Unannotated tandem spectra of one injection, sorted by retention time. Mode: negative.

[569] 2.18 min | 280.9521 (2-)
79.9571	871
96.9601	453
241.0813	430
260.9457	242
280.9524	999

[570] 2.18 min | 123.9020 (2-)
56.4600	10
58.2061	10
63.3682	11
65.3429	11
78.9564	12
91.6337	14
99.2813	12
123.9021	999
136.5891	13

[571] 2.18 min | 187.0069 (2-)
79.9571	280
80.9649	70
107.0503	801
187.0072	999

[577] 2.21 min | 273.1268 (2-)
96.9601	999
273.1270	568
449.2948	336
450.2976	56

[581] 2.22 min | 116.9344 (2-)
99.9258	456
116.9345	999

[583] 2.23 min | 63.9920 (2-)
63.9620	9
63.9921	999

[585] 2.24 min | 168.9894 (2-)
51.3349	6
56.2687	7
62.0338	6
64.6854	6
69.7962	6
75.4176	8
76.9252	6
79.1151	6
79.9571	12
80.9648	8
87.5514	6
91.6326	7
103.6807	7
115.6286	7
141.3001	7
147.1696	8
168.9895	999
189.5472	7

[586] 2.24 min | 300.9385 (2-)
81.9529	91
81.9614	21
91.6334	55
100.4907	21
100.9513	23
107.5474	21
115.7620	22
119.1489	27
131.0045	22
134.2251	23
162.0486	25
168.0006	26
171.5375	22
179.9678	24
185.1035	27
210.0600	26
220.6630	22
300.9379	999

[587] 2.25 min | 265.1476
96.9601	401
265.1479	999

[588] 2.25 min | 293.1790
96.9601	331
293.1793	999

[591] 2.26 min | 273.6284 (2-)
96.9601	999
273.6288	221
449.2945	309
450.2978	131

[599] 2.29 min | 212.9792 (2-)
50.2013	98
54.6680	98
64.3057	97
75.6233	118
83.5255	101
101.6439	114
102.5754	105
109.5830	99
109.7153	97
119.6157	111
123.6622	99
133.0661	270
152.6956	105
159.4908	123
161.4699	118
168.9894	999
196.6020	129
208.4933	110

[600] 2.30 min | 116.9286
99.9258	115
116.9285	999

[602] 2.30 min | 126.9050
126.9051	999

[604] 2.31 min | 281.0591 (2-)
79.9570	120
96.9601	159
150.5094	9
179.1303	10
186.5410	10
213.8805	10
241.0810	68
258.2766	12
258.6289	10
275.7065	9
281.0595	999
318.8027	9
400.2356	12
402.0362	10
449.7076	11
464.3127	15
482.1623	46
489.8375	11

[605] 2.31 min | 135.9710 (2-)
51.6852	13
54.3530	14
56.4982	16
60.9279	18
78.3706	17
80.9649	33
81.2548	16
87.9680	16
95.5752	18
104.8439	17
109.9420	294
117.1547	15
120.6310	19
135.9711	999
138.5485	17
141.4228	17

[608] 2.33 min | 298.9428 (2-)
59.2669	9
63.2414	9
66.5684	11
75.8212	10
79.9571	60
84.4238	10
91.6323	14
95.3756	11
98.9558	44
115.2712	12
125.1598	11
128.0809	11
129.6774	10
138.4511	10
139.9556	13
149.0300	10
270.0984	13
298.9431	999

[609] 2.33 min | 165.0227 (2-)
95.9522	68
96.9601	920
165.0228	999

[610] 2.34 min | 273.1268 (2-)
96.9601	999
273.1271	580
449.2945	342
450.2966	46

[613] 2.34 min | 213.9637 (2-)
100.0768	52
134.0071	492
150.0021	122
170.0824	41
213.9639	999

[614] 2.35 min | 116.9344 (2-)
73.0291	27
99.9258	426
116.9345	999

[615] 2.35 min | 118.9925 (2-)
55.4644	45
61.6812	51
75.1696	45
83.4490	45
91.6326	57
94.5033	49
98.8387	55
102.9453	51
118.9926	999

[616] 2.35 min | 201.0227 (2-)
79.9572	250
96.9600	252
121.0295	46
121.0660	786
165.0228	999
201.0231	911

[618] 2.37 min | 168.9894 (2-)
59.4348	6
66.4457	5
72.9927	12
79.9571	34
80.9648	31
91.6461	6
95.4606	6
97.8309	5
100.3854	5
102.9710	5
105.0380	7
118.3026	5
136.9551	60
150.7696	5
163.0339	6
168.9894	999

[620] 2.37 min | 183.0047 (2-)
79.9570	20
80.9649	20
84.5826	10
93.0134	9
96.9600	17
98.9559	14
109.0166	9
123.0088	53
127.0311	10
127.5075	10
135.8491	11
137.0116	36
153.0071	81
159.7154	10
161.1355	10
171.4010	9
183.0048	999
184.5752	10

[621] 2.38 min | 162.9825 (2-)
55.0529	62
64.0511	66
64.2465	61
64.7790	58
75.5350	70
76.5554	73
79.6110	67
91.6317	67
91.6341	103
115.5850	68
118.9925	999
123.7659	72
125.8999	112
134.8576	79
135.9530	70
177.5640	78
183.3525	72
184.0218	72

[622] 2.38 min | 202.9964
79.9570	272
96.9601	56
108.0216	180
123.0452	999
165.0229	256

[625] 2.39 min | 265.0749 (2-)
96.9601	999
99.0451	450
165.0225	63

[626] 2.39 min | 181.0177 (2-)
79.9571	71
96.9600	999
181.0178	610

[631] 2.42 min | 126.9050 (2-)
126.9051	999

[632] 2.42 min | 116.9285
99.9258	101
116.9285	999

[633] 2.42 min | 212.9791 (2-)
53.7466	199
59.7969	177
63.9045	172
65.4518	172
70.9732	188
78.4479	211
79.9571	999
80.9649	216
96.9599	411
110.9495	199
117.8447	208
133.0488	359
133.8276	168
136.2069	196
138.1764	195
168.9891	475
184.4888	210
218.0865	211

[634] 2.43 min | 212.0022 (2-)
79.9571	619
80.9649	416
132.0455	620
212.0024	999

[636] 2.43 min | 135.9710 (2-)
61.5240	11
65.1734	10
65.9373	10
67.2260	10
80.9649	74
84.0840	11
84.7826	12
91.2361	11
91.6331	62
92.1290	11
109.9420	159
123.8502	13
124.9291	11
135.9711	999
139.8802	12
141.1673	13
143.4983	12

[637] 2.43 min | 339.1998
183.0120	33
339.2002	999

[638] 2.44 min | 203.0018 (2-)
79.9570	183
96.9601	59
123.0452	999
165.0228	138
203.0022	602

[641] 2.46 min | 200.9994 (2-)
72.1851	54
74.7526	54
78.5103	56
79.2365	57
79.5264	57
79.9572	65
82.4261	52
86.3351	52
89.8168	58
90.2556	53
91.6319	129
91.6347	116
96.9601	280
119.5951	52
121.0658	136
122.6784	61
135.6648	57
165.0229	999

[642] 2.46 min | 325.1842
183.0120	42
325.1844	999

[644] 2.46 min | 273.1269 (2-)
96.9601	999
255.1241	92
273.1272	551
449.2945	401
450.2981	66

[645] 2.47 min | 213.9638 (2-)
54.6575	21
67.8315	17
69.7947	20
70.2852	21
76.7623	20
81.9528	35
91.6333	28
100.0768	27
107.7650	20
111.2155	18
132.0456	21
134.0070	433
144.6927	20
150.0019	145
151.3674	20
170.0820	24
211.0454	24
213.9639	999

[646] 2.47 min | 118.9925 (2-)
54.0600	71
54.1932	86
56.6500	80
56.8999	79
58.7477	81
85.7528	85
91.6326	110
97.0836	90
102.8826	93
104.9968	88
113.9606	82
118.9927	999

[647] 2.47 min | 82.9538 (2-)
66.9588	42
82.9539	999

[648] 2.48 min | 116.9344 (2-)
99.9258	526
116.9345	999

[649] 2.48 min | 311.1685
183.0121	53
311.1688	999

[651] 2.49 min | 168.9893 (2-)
59.3209	19
63.9619	25
72.3480	21
72.9928	25
73.0967	20
74.8284	19
79.9571	30
80.9649	52
81.0344	23
84.3801	19
91.5611	22
109.9100	24
117.2109	23
117.9476	20
125.8149	24
136.9550	224
149.5882	28
168.9897	999

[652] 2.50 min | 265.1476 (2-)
91.6333	33
96.9601	457
99.0452	273
165.0226	50
265.1478	999

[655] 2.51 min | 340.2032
97.0878	7
294.2580	11
340.2035	999

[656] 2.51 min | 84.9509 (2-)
68.9558	34
84.9510	999
91.6326	16

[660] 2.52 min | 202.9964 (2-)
79.9570	160
123.0452	999
165.0226	59
172.9918	47

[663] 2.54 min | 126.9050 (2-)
91.6318	6
91.6344	5
126.9051	999

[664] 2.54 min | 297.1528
183.0121	46
297.1530	999

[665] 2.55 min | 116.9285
99.9258	99
116.9285	999

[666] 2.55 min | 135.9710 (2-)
50.2734	7
56.6807	7
57.6927	8
79.9571	7
80.9648	54
89.1940	8
105.9604	14
109.9420	78
116.5869	10
123.9442	10
135.9710	999
144.2439	10
144.6060	8

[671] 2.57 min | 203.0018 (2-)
79.9571	70
123.0453	999
165.0223	141
172.9919	58
203.0021	750

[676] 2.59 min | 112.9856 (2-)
68.9953	999
112.9857	89

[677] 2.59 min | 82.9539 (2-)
66.9588	41
82.9539	999

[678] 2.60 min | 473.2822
121.8893	5
142.8224	5
152.0262	5
240.7547	5
367.9643	6
423.3082	6
473.2827	999

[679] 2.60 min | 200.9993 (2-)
51.8434	143
57.6130	140
71.9414	148
83.9812	168
96.9600	284
106.9387	153
109.5164	187
113.3429	147
117.0435	161
165.0228	999
189.3910	168
203.1073	222
211.8394	206
216.6595	188

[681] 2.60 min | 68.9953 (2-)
50.2234	6
52.4241	5
56.3961	5
64.7885	5
65.2280	6
66.8353	5
68.9953	999
74.5031	5

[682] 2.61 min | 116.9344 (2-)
99.9258	449
116.9345	999

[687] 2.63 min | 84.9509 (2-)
56.5857	6
58.9871	7
61.8843	6
62.0150	7
68.6610	7
68.9558	46
72.1980	7
77.1015	7
84.9510	999
91.6333	8
94.3615	7
95.1571	8
95.7142	7
100.6212	8

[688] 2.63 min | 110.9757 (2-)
53.5882	11
54.9328	9
56.6156	10
68.1614	9
74.8541	9
79.9571	94
92.1035	10
104.7284	10
104.9764	10
110.9758	999

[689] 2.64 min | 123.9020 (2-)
50.5057	12
54.7719	13
57.8539	14
60.9467	13
61.9496	14
63.3922	17
71.8481	17
93.2057	21
101.7726	13
104.7364	16
104.7815	15
108.8663	15
109.0535	14
115.8981	17
117.7984	14
120.4743	15
123.9021	999
126.7689	16

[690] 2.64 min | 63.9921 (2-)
63.9621	6
63.9921	999

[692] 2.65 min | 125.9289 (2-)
53.4309	14
53.9732	13
54.6928	14
55.0471	16
60.6208	15
63.9188	15
64.4348	19
69.4261	16
76.2680	18
90.7735	18
123.7397	16
125.9289	999
142.1408	16

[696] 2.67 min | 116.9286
99.9258	102
116.9286	999

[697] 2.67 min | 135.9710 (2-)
61.3355	7
64.7333	8
70.5420	7
70.8471	7
71.4683	8
80.9650	63
81.3906	8
104.6159	9
106.1735	7
109.9421	61
110.4799	8
115.1907	8
116.5372	8
125.5680	9
133.0072	8
133.1504	8
135.9711	999
138.0931	8

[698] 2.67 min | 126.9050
58.9289	6
76.1032	6
126.9051	999

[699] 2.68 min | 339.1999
108.9219	13
139.1801	13
144.0922	14
153.9839	12
183.0124	18
206.2298	14
216.9169	14
231.0244	13
239.0240	14
339.2001	999

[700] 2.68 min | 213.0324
60.0244	19
60.8936	16
79.9571	34
84.8718	16
96.9600	172
117.8567	18
137.0483	18
145.8966	19
158.8783	20
177.8552	23
185.0379	176
185.0446	25
213.0325	999

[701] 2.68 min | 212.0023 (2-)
50.0925	35
51.6329	31
63.0256	36
65.0154	41
74.6294	47
77.9152	42
79.9571	650
80.9650	337
81.7739	41
84.9396	43
87.0054	42
124.2623	41
132.0456	621
147.2820	42
172.9784	44
212.0024	999
234.4785	54

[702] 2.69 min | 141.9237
99.9258	999
109.9340	713
141.9239	200

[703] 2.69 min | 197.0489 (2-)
60.1461	27
61.3584	23
68.8295	24
79.9570	123
86.3697	25
91.4581	24
91.6783	21
96.9599	100
102.8068	23
103.9788	24
135.0629	27
145.3748	28
164.9863	27
192.9212	29
197.0490	999
201.0901	25
206.1527	27

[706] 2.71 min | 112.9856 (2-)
68.9953	999
112.9856	85

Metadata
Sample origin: Mus musculus
Instrument: Thermo Exactive Plus Orbitrap
This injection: time: 9 h; treatment: cystine starvation plus LPS; genotype: wild type; material: bone marrow-derived macrophages; method: HILIC, negative mode; chromatography: HILIC; XBridge BEH Amide (150 x 2.1mm, 2.5um)
Study: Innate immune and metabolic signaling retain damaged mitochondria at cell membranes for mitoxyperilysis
